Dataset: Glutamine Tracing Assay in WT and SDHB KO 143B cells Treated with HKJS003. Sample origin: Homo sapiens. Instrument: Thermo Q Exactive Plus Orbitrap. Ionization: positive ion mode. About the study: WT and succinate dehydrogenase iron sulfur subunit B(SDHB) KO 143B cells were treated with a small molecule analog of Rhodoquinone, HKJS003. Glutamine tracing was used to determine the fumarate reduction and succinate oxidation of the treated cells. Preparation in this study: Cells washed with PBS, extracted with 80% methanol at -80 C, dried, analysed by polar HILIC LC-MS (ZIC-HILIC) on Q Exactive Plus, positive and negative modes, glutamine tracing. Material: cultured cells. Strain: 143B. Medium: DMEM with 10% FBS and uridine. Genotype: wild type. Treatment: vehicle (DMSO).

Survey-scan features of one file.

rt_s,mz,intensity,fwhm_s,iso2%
419,143.082,1.2e5,49,-
419,286.104,1.1e5,19,-
419,285.070,7.8e4,10,-
419,72.045,7.1e4,250,-
419,165.071,4.4e4,16,-
421,110.060,2.3e5,76,-
421,186.149,7.3e4,63,-
421,169.097,6.4e4,36,-
421,188.128,5.9e4,35,-
422,146.081,2.2e5,22,-
422,157.989,2.0e5,89,-
422,248.027,1.7e5,10,-
422,130.154,1.1e5,22,-
422,118.082,7.1e4,53,-
422,156.981,7.0e4,40,-
422,343.234,6.5e4,10,-
422,129.139,5.8e4,32,-
422,165.114,4.8e4,13,-
422,172.034,4.2e4,9,-
423,125.038,1.5e5,32,-
423,161.092,7.5e4,13,-
423,122.007,7.1e4,17,-
423,212.033,4.3e4,9,-
425,139.018,3.6e5,86,-
425,229.155,2.6e5,14,-
425,199.015,1.2e5,33,-
425,118.091,6.2e4,39,-
425,200.201,4.0e4,17,-
425,120.973,3.7e4,9,-
425,225.185,3.6e4,6,-
426,156.991,3.4e5,23,-
426,144.928,2.0e5,12,-
426,151.035,1.6e5,37,-
426,146.093,7.6e4,12,-
426,186.944,6.8e4,9,-
426,230.175,5.1e4,59,-
426,172.146,4.2e4,17,-
426,167.118,4.0e4,14,-
426,252.144,3.7e4,10,-
426,164.930,3.5e4,12,-
428,97.992,1.1e5,26,-
428,124.112,6.9e4,58,-
428,324.217,5.2e4,26,-
428,198.017,5.1e4,24,-
428,135.081,4.6e4,24,-
428,78.956,4.5e4,7,-
428,211.170,3.2e4,14,-
428,417.377,3.1e4,13,-
428,181.109,3.1e4,10,-
429,124.041,1.4e5,14,-
429,139.988,7.9e4,23,-
429,180.045,5.6e4,20,-
429,248.237,4.9e4,48,-
429,167.013,4.9e4,26,-
429,142.948,4.8e4,36,-
429,139.076,4.1e4,9,-
429,141.066,4.0e4,13,-
429,371.163,3.5e4,7,-
431,428.276,8.6e4,30,-
431,158.165,6.2e4,36,-
431,167.082,6.0e4,29,-
431,181.009,5.9e4,9,-
431,168.978,5.3e4,32,-
431,218.028,4.8e4,7,-
431,89.108,4.7e4,7,-
431,82.014,4.7e4,12,-
431,102.067,4.4e4,12,-
431,131.082,3.8e4,35,-
431,144.175,3.5e4,17,-
431,344.134,3.4e4,12,-
432,141.051,8.6e4,23,-
432,560.471,6.5e4,32,-
432,810.133,6.0e4,9,-
432,177.051,5.5e4,10,-
432,177.001,4.2e4,7,-
432,120.056,4.1e4,14,-
432,183.102,3.9e4,14,-
432,213.185,3.8e4,14,-
434,130.163,9.6e4,63,-
434,178.109,9.4e4,16,-
434,255.135,7.7e4,23,-
434,103.087,7.7e4,63,-
434,87.045,6.8e4,52,-
434,339.264,5.0e4,17,-
434,130.166,4.5e4,33,-
434,108.058,4.4e4,20,-
434,87.100,4.1e4,14,-
434,220.133,4.0e4,26,-
434,74.102,3.8e4,35,-
434,531.408,3.5e4,13,-
434,150.055,3.4e4,22,-
434,536.374,3.3e4,20,-
435,179.106,1.0e5,16,-
435,269.248,6.1e4,55,-
435,399.250,6.1e4,36,-
435,280.043,5.9e4,9,-
435,243.109,5.7e4,13,-
435,142.098,5.4e4,42,-
435,150.078,5.4e4,56,-
435,101.060,5.2e4,27,-
435,216.981,5.0e4,24,-
435,148.087,4.4e4,32,-
435,152.119,3.7e4,24,-
436,80.948,2.4e5,37,-
436,251.140,1.1e5,17,-
436,96.922,6.6e4,24,-
436,120.091,5.3e4,7,-
436,197.154,4.6e4,50,-
436,174.089,4.4e4,9,-
436,219.027,4.0e4,9,-
436,105.070,3.8e4,30,-
436,173.137,2.8e4,10,-
438,274.188,2.7e5,17,-
438,210.017,2.6e5,12,-
438,197.090,2.0e5,13,-
438,385.129,1.4e5,12,-
438,213.124,1.0e5,40,-
438,82.946,9.9e4,26,-
438,168.102,5.2e4,20,-
438,244.129,4.3e4,10,-
438,239.017,3.9e4,6,-
438,532.440,3.6e4,14,-
439,198.089,1.4e5,12,-
439,147.022,8.9e4,10,-
439,225.991,7.4e4,7,-
439,292.036,7.0e4,14,-
439,257.154,6.6e4,13,-
439,247.129,6.1e4,14,-
439,215.984,5.6e4,16,-
439,121.975,5.1e4,16,-
439,174.113,5.0e4,32,-
439,84.056,4.7e4,55,-
439,204.009,4.7e4,7,-
439,228.171,4.7e4,30,-
439,161.096,3.5e4,26,-
441,688.201,4.2e4,46,-
441,232.170,4.0e4,27,-
441,85.029,4.0e4,13,-
441,205.086,3.4e4,19,-
441,164.930,2.8e4,13,-
442,286.130,1.7e5,10,-
442,74.099,1.2e5,42,-
442,130.155,9.2e4,32,-
442,180.087,6.7e4,12,-
442,141.007,5.7e4,32,-
442,118.083,5.1e4,13,-
442,110.097,3.8e4,29,-
442,178.087,3.5e4,14,-
442,194.154,3.0e4,19,-
444,269.040,3.7e5,9,-
444,148.097,2.1e5,20,-
444,291.022,1.8e5,9,-
444,277.090,1.1e5,12,-
444,224.113,6.6e4,10,-
444,253.143,5.7e4,12,-
444,252.145,5.0e4,14,-
444,251.201,4.3e4,10,-
445,203.103,1.3e5,10,-
445,292.116,1.1e5,9,-
445,173.021,9.7e4,10,-
445,143.045,9.7e4,10,-
445,212.084,8.6e4,7,-
445,222.117,8.5e4,9,-
445,344.091,8.3e4,10,-
445,97.040,5.5e4,42,-
445,209.104,5.0e4,7,-
445,153.077,4.5e4,23,-
445,215.094,4.4e4,22,-
445,107.071,4.1e4,26,-
445,209.117,3.7e4,7,-
445,188.111,3.0e4,13,-
447,300.166,2.0e5,12,-
447,98.985,1.4e5,12,-
447,130.154,9.7e4,58,-
447,140.011,9.0e4,12,-
447,246.181,8.8e4,13,-
447,105.045,8.5e4,36,-
447,406.132,5.6e4,13,-
447,149.096,5.3e4,37,-
447,208.134,4.5e4,35,-
447,192.102,3.7e4,16,-
448,308.091,1.2e5,32,-
448,429.208,6.6e4,16,-
448,254.070,6.3e4,9,-
448,216.087,3.8e4,6,-
449,204.087,1.7e5,20,-
449,214.099,1.1e5,29,-
449,138.055,1.0e5,23,-
449,255.107,6.9e4,12,-
449,108.058,5.2e4,16,-
449,122.060,3.8e4,12,-
449,380.337,3.4e4,16,-
449,119.049,3.0e4,20,-
449,263.133,2.9e4,10,-
451,384.150,1.5e5,16,-
451,222.098,1.1e5,20,-
451,200.008,6.8e4,23,-
451,272.134,5.4e4,13,-
451,93.055,4.4e4,7,-
451,172.146,4.1e4,23,-
